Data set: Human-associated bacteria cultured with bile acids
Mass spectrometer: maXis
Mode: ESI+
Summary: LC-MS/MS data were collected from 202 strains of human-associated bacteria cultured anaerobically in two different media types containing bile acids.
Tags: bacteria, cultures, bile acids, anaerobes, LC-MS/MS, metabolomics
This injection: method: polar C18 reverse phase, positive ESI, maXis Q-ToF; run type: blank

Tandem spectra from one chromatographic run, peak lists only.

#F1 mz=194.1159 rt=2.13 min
194.1178 12
176.9571 13
160.9172 10
136.0465 16
135.0441 100
110.9116 10
107.0498 49
99.9852 9
82.9336 10
79.0564 11

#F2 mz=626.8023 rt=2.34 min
625.0304 9
624.0334 76
623.0330 100
540.9991 11
459.9877 7
415.9799 7
332.9601 9
331.9519 9
171.0767 9
152.0539 8

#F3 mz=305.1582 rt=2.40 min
305.1572 100
263.9131 11
238.8779 8
230.8897 7
220.8563 8
216.9150 9
205.1252 7
145.0207 8
101.0707 7
97.0732 8

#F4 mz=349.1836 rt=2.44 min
349.1853 100
315.0483 10
303.1219 12
293.0834 11
278.8623 12
274.8136 10
235.8785 12
204.9930 10
147.0388 11
84.0816 10

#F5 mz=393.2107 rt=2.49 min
393.2104 100
346.7159 10
313.0528 8
311.1488 9
306.9006 9
276.0372 10
271.9873 8
270.0626 9
160.9254 9
129.1040 9

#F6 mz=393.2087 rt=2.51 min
393.2117 100
303.0132 11
259.1939 10
240.1120 14
211.9964 9
211.0750 13
202.9783 9
146.0746 8
124.9894 11
84.9593 10

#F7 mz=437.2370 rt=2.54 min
437.2317 100
385.8461 16
371.2408 14
331.8609 13
304.9067 13
288.9074 12
268.1472 13
220.8661 15
136.1071 14
118.9934 13

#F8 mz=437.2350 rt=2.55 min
437.2372 100
421.2761 9
343.9310 10
327.9645 7
189.0531 8
160.0162 7
157.1380 9
134.9444 7
120.9917 9
110.0712 8

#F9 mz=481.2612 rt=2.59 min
481.2631 100
389.4225 9
363.0768 8
356.8210 10
255.1560 10
224.9519 16
209.8929 8
195.0780 9
188.9184 9
79.0191 8

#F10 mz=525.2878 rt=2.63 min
525.2933 100
473.9296 10
450.7879 10
450.2550 13
410.8301 12
386.9303 10
376.0519 10
322.9458 10
302.1288 11
265.0079 10

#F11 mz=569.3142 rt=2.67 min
569.3113 100
550.7996 10
466.9832 10
440.8912 9
429.7607 11
309.1736 9
298.8919 9
212.1707 9
149.9469 9
110.0740 11

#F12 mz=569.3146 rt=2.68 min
569.3107 100
543.6865 11
505.0423 12
485.8333 13
409.3365 11
339.8733 11
332.8159 12
232.9270 10
158.1039 11
129.1014 20

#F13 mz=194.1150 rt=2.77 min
169.1317 7
168.9252 8
164.0576 8
154.0747 13
147.9547 7
135.0462 100
107.0501 88
98.9763 7
84.9582 12
79.0541 17

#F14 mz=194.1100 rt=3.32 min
174.8982 7
169.0817 5
167.0339 8
143.0024 5
135.0449 100
119.0033 6
108.0507 12
107.0488 67
95.0868 5
79.0016 5

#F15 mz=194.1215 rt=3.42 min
187.9331 6
186.9957 8
163.1085 4
141.1373 5
136.0477 17
135.0447 100
132.0568 7
109.0541 6
107.0481 57
106.0256 4

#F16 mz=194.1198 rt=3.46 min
194.1196 13
177.9397 5
137.0816 5
135.0436 100
112.9893 5
108.0544 6
107.9488 6
107.0494 64
105.0793 8
79.0527 5

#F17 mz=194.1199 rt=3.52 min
171.0417 6
170.9655 5
150.8964 4
138.0791 5
135.0448 100
133.0154 4
123.0900 7
108.0561 5
107.0503 35
84.9619 8

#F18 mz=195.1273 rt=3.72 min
174.9736 5
145.0662 6
135.0436 100
120.9546 4
115.9612 6
114.9195 8
108.0515 6
107.0502 26
104.0569 8
95.0119 6

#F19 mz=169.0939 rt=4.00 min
147.0326 6
130.9397 15
124.0447 10
103.9559 10
102.9698 22
98.0575 6
97.0589 7
84.9599 100
83.9302 11

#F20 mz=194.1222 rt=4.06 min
154.9341 4
135.0444 100
124.9317 5
107.0484 56
106.8962 5
98.0593 10
97.9889 5

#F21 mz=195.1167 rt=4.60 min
176.1193 6
171.0684 6
169.1294 4
153.0662 6
137.0527 7
135.0448 100
135.0117 8
124.9913 6
124.1124 10
107.0491 71

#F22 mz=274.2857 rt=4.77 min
272.2543 62
257.2660 68
218.0963 65
211.9885 78
192.9133 65
189.0807 83
142.0239 62
106.0882 65
88.0803 86
84.9610 100

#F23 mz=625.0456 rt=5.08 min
623.0330 18
622.0284 100
558.0156 4
541.0123 2
540.0069 16
477.9881 9
475.9972 3
455.9889 5
393.9730 3
331.9530 2

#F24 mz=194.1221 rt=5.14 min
171.9087 9
160.9291 8
151.0645 15
146.9804 9
135.0440 100
111.0141 10
108.0516 7
107.0504 44
79.0576 10
77.0369 8

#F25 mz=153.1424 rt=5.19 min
153.1388 100
151.0832 11
144.9974 11
111.0911 11
110.0816 10
105.0061 13
96.0814 13
94.0323 13
84.9620 11
75.0251 11

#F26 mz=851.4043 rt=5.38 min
559.2484 9
554.7421 10
438.1991 13
437.1981 100
403.0332 11
368.0567 9
270.9874 9
212.9323 11
184.8989 13
158.9642 9

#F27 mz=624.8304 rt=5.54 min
623.0331 17
622.0281 100
558.0167 5
540.0043 14
477.9876 7
475.9953 3
393.9691 4

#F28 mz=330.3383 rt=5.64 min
330.3342 100
328.1824 6
271.1282 10
268.8428 8
256.8737 10
230.9066 7
192.9400 8
132.8852 9
88.0760 32

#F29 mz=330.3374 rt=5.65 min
330.3336 100
281.1168 10
278.0128 10
218.9115 13
217.0565 9
212.9492 8
197.0782 9
155.0809 8
106.0869 18
88.0746 20

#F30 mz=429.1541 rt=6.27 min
373.1894 5
315.1892 6
311.2961 5
267.0472 4
236.9122 5
226.9496 24
158.9644 27
128.9521 9
90.9768 100

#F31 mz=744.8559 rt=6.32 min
542.8491 13
504.8011 11
472.9011 15
336.9251 27
268.9456 10
264.9299 20
238.9319 11
200.9532 100
199.8648 9
90.9786 11

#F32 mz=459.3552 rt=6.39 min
459.3561 100
457.3275 15
271.2355 7
224.2041 12
184.8954 11
183.1030 7
174.9587 13
138.0620 11
128.9551 11
120.9902 19

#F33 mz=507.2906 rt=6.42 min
507.2910 100
504.3693 15
473.3146 9
323.9438 12
284.2944 9
236.9355 12
185.0294 12
168.0566 13
160.9594 8
121.0296 10

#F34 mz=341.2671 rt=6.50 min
341.2657 100
339.2458 5
297.1734 9
238.2295 6
170.1548 6
160.0878 5
122.0957 12
97.0633 7
93.0691 6
85.1014 6

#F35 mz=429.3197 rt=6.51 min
429.3176 100
371.2564 4
226.9525 4
210.1189 2
159.9609 3
158.9674 23
151.0254 2
137.0579 3
105.0341 3
90.9755 24

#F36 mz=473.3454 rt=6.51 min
473.3467 100
415.2967 4
335.7693 3
210.9347 4
204.9844 4
200.9516 14
164.9161 4
158.9666 3
137.0531 3
135.0011 5

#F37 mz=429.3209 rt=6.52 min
429.3223 100
427.3244 4
426.2658 3
311.2624 4
226.9563 11
166.1653 3
158.9674 13
95.0887 3
91.9787 3
90.9763 60

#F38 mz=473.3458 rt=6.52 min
473.3443 100
471.3319 8
403.1841 3
359.1248 4
257.2715 4
200.9557 20
193.1288 4
184.8557 4
158.9831 4
135.0019 4

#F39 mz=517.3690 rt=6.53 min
517.3718 100
515.3760 7
515.3438 11
515.1118 7
483.2011 6
450.2476 9
315.1933 10
291.2083 7
175.0087 7
170.0919 6

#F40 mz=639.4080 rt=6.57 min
639.4056 100
481.4316 12
346.2799 10
345.2623 11
293.2017 11
281.2061 10
248.8779 10
226.9537 11
201.9544 11
200.9545 30

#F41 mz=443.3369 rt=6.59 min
443.3321 100
441.3221 32
361.0697 6
331.1171 7
190.0188 7
184.8902 9
174.9516 6
113.0050 7
99.0814 6
90.9795 12

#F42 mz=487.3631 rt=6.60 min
487.3568 100
485.4757 33
485.3452 44
484.4724 15
256.2641 32
255.2334 17
232.2652 11
228.2321 26
219.0530 12
195.1380 10

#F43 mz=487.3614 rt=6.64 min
487.3608 100
484.4742 5
311.3016 3
284.2695 5
283.2619 12
256.2661 3
255.2280 2
228.2310 10
200.2004 4
88.0771 2

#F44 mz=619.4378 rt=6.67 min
619.4387 87
558.0121 21
540.0072 100
477.9913 41
475.9845 23
455.9841 26
415.9767 17
413.9789 29
393.9769 23
291.9442 16

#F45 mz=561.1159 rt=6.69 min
561.1111 100
559.5181 42
505.3049 21
431.0630 18
393.2121 19
384.8079 20
341.6645 26
158.9659 35
128.9534 29
109.0984 27

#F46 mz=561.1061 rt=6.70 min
561.1102 100
559.5136 25
547.2371 19
493.2507 20
378.8432 13
306.1378 15
285.2660 17
226.9549 41
189.0143 13
158.9630 14

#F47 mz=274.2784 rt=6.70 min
274.2752 100
272.2665 17
256.2619 21
232.1172 10
230.2439 14
197.1080 8
106.0874 28
102.0890 7
99.0426 10
86.0608 10

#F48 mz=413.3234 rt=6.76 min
413.3238 100
411.3062 10
366.4141 9
311.2993 6
289.0942 7
229.1297 5
222.9070 5
217.0471 8
119.0839 5
107.9676 6

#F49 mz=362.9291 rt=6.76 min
361.1436 11
269.1154 5
251.0491 9
195.0312 5
184.8950 12
161.0233 5
158.9649 39
92.9792 5
90.9767 100
81.0733 7

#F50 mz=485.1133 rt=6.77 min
485.1122 100
483.3351 9
311.2953 4
283.2622 9
255.2393 5
228.2349 7
224.0625 4
221.0806 4
158.9612 10
148.9912 6

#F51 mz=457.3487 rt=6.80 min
457.3515 100
398.1973 8
387.1613 6
377.2820 10
317.2471 5
254.9854 6
212.2039 13
200.9510 5
184.8905 24
128.1115 8

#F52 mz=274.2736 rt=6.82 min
274.2765 100
272.3173 6
272.1818 8
256.2636 37
230.2482 6
226.2484 7
200.1207 6
178.0871 6
106.0843 20
80.9480 7

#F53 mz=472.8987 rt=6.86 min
471.3268 71
470.3514 12
433.2266 8
373.1730 6
343.2261 6
342.4242 9
205.0482 7
200.9546 100
135.0016 7
90.9774 9

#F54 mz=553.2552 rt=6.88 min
553.2543 100
551.6378 8
550.6315 16
550.3745 7
419.1885 4
203.0744 8
187.1489 5
175.1071 6
128.9559 6
90.9771 5

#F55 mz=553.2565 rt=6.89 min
553.2559 100
551.6282 4
550.6328 14
485.1243 4
419.1820 4
305.9585 4
285.1060 5
201.1119 3
200.9517 4
90.9779 4

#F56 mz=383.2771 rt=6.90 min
383.2764 100
381.1907 5
340.3220 6
222.1495 6
218.0740 6
212.0976 4
184.8839 5
182.8950 5
181.1004 5
80.9501 7

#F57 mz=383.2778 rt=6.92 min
383.2750 100
381.1884 6
335.1432 5
325.1629 5
248.1662 5
126.0910 7
121.1023 5
101.0572 5
97.0998 5
83.0630 8

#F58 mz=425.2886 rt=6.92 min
425.2915 100
405.3029 18
375.1614 19
357.1479 34
355.1436 21
224.9708 35
179.0776 22
125.0917 19
107.0845 24
90.9757 28

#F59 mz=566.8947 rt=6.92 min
564.6063 14
563.3861 12
536.3003 9
362.9225 8
312.3218 17
284.2974 29
226.9522 100
158.9654 75
158.0289 9
90.9771 48

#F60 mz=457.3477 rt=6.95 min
457.3484 100
455.3185 10
412.2835 9
252.8751 12
220.0329 7
202.8969 10
185.8900 9
184.8885 42
91.0528 9
83.0622 12

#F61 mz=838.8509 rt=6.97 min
499.9104 5
498.9073 9
430.9152 31
362.9256 47
336.9256 6
294.9413 8
226.9516 100
200.9518 10
162.9174 6
158.9585 6

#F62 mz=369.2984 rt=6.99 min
369.2987 100
367.1695 6
330.1639 4
301.0023 4
299.0656 6
293.1811 5
285.0043 4
253.2240 6
193.0810 4
184.8890 30
